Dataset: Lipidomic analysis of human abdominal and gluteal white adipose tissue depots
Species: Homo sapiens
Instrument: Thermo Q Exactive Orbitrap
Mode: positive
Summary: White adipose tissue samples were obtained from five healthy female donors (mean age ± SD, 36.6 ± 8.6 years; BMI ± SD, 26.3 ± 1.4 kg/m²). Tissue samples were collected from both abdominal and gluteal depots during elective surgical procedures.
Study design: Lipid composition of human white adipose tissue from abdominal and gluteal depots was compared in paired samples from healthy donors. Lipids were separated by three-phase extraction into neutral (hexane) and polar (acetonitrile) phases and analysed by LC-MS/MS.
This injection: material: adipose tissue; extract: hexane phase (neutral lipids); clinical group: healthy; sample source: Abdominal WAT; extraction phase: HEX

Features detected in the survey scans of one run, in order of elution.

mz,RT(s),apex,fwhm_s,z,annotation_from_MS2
948.8020,1153,6.7e7,13,1,
927.7414,1153,1.2e7,21,1,C59H100O6 [M+Na]+
934.7867,1153,5.6e6,13,1,TG 57:8; C60H100O6 [M+NH4]+
920.8275,1153,4.8e6,21,1,
943.7106,1153,2.3e6,31,1,
778.7672,1153,1.8e6,10,1,
922.7867,1156,2.0e8,18,1,TG 56:7; C59H100O6 [M+NH4]+
851.7104,1159,4.5e7,13,1,C53H96O6 [M+Na]+
867.6837,1159,6.2e6,13,1,
919.6977,1159,3.3e6,16,1,
974.8172,1161,2.0e6,39,1,C63H108NO6+
825.6951,1164,3.2e7,16,1,C51H94O6 [M+Na]+
575.5040,1164,5.5e6,39,1,C37H67O4+
603.5352,1164,2.4e6,16,-,C39H71O4+
820.7407,1166,1.4e9,18,1,TG 48:2; C51H94O6 [M+NH4]+
878.7285,1166,1.9e7,13,-,
521.4575,1166,6.9e6,26,-,C33H61O4+
872.8412,1166,5.4e6,8,-,
841.6677,1166,4.8e6,16,1,
821.8478,1166,1.8e6,26,-,
803.7141,1166,1.8e6,16,-,C51H94O6 [M+H]+
547.4733,1172,4.5e6,37,1,C35H63O4+
601.5190,1172,3.4e6,18,1,C39H70O5 [M+H-H2O]+
881.7608,1172,2.3e6,21,-,C57H101O6+
846.7559,1174,1.7e9,31,1,TG 50:3; C53H96O6 [M+NH4]+
898.7863,1174,1.1e9,18,1,TG 54:5; C57H100O6 [M+NH4]+
794.7248,1174,8.3e8,16,1,
903.7421,1174,2.0e7,24,1,C57H100O6 [M+Na]+
799.6790,1174,1.4e7,16,1,
549.4885,1174,7.5e6,18,1,C35H65O4+
577.5207,1174,2.9e6,13,1,C37H69O4+
522.4613,1174,2.7e6,24,-,
829.7295,1174,2.5e6,13,-,C53H97O6+
898.6934,1177,5.7e6,16,1,
573.4887,1177,2.9e6,21,1,
919.7160,1177,1.7e6,24,1,
855.7425,1182,3.1e6,24,-,
820.6364,1182,2.3e6,13,-,
872.6826,1185,9.1e6,24,1,
872.8417,1185,5.4e6,24,1,
872.6572,1185,3.6e6,24,-,
599.5051,1185,2.0e6,24,1,
872.7715,1187,1.5e9,24,1,
768.7092,1187,3.0e8,16,1,
948.8024,1187,5.1e7,16,1,
773.6657,1187,7.1e6,13,1,
523.4735,1187,6.3e6,18,1,C33H64O5 [M+H-H2O]+
495.4414,1187,3.9e6,26,1,
877.7264,1190,3.5e7,26,1,
872.7023,1190,7.2e6,39,1,
945.7105,1190,2.2e6,21,-,
856.7530,1190,1.8e6,29,1,
893.7016,1193,4.6e6,26,1,
806.7226,1193,3.2e6,21,1,TG 47:2; C50H92O6 [M+NH4]+
922.7869,1195,2.6e8,13,1,
910.7874,1195,9.1e6,34,1,TG 55:6; C58H100O6 [M+NH4]+
927.7414,1195,7.9e6,13,1,
834.7565,1200,4.0e8,26,1,TG 49:2; C52H96O6 [M+NH4]+
886.7867,1200,1.9e8,23,1,TG 53:4; C56H100O6 [M+NH4]+
839.7113,1200,1.5e7,21,1,
891.7415,1200,7.0e6,21,1,
787.6792,1200,1.8e6,13,1,C48H92NaO6+
780.7079,1203,3.7e6,16,1,TG 45:1; C48H90O6 [M+NH4]+
896.7711,1206,7.7e7,16,1,TG 54:6; C57H98O6 [M+NH4]+
901.7305,1206,2.8e6,13,1,
860.7716,1208,5.3e8,16,1,TG 51:3; C54H98O6 [M+NH4]+
808.7406,1208,3.4e8,13,1,
950.8175,1208,1.1e8,16,1,TG 58:7; C61H104O6 [M+NH4]+
865.7263,1208,2.2e7,16,1,C54H98O6 [M+Na]+
936.8024,1208,8.1e6,16,1,TG 57:7; C60H102O6 [M+NH4]+
955.7728,1208,4.3e6,16,1,C61H104NaO6+
881.6985,1208,2.1e6,16,1,
912.8022,1211,2.0e7,18,1,TG 55:5; C58H102O6 [M+NH4]+
813.6954,1211,1.4e7,13,1,
976.8319,1211,4.9e6,24,1,TG 60:8; C63H106O6 [M+NH4]+
391.2850,1211,2.4e6,34,1,
808.8196,1211,2.3e6,10,-,
924.8023,1213,4.7e8,16,1,TG 56:6; C59H102O6 [M+NH4]+
929.7570,1213,2.0e7,13,1,C59H102NaO6+
945.7326,1213,3.0e6,10,1,
925.7093,1213,2.1e6,13,-,
787.6806,1216,2.3e6,13,-,C48H92NaO6+
782.7247,1219,5.3e7,13,1,TG 45:0; C48H92O6 [M+NH4]+
895.7160,1219,4.8e6,13,1,
879.7417,1221,4.4e7,13,1,
575.5046,1221,1.1e7,45,1,C37H67O4+
874.9265,1221,2.7e6,10,-,
854.7676,1221,2.3e6,13,1,
905.7561,1226,2.3e7,16,1,
603.5361,1226,5.5e6,21,1,C39H71O4+
900.9222,1226,4.7e6,13,-,
939.8184,1226,2.3e6,31,-,
900.8022,1229,1.9e9,16,1,
831.7421,1229,3.7e6,13,-,C53H99O6+
921.7269,1229,2.1e6,13,1,
884.7814,1229,2.0e6,11,-,
848.7723,1232,1.9e9,16,1,TG 50:2; C53H98O6 [M+NH4]+
853.7269,1232,1.9e7,16,1,C53H98O6 [M+Na]+
549.4889,1232,1.0e7,29,-,C35H65O4+
869.7057,1232,1.9e6,13,-,
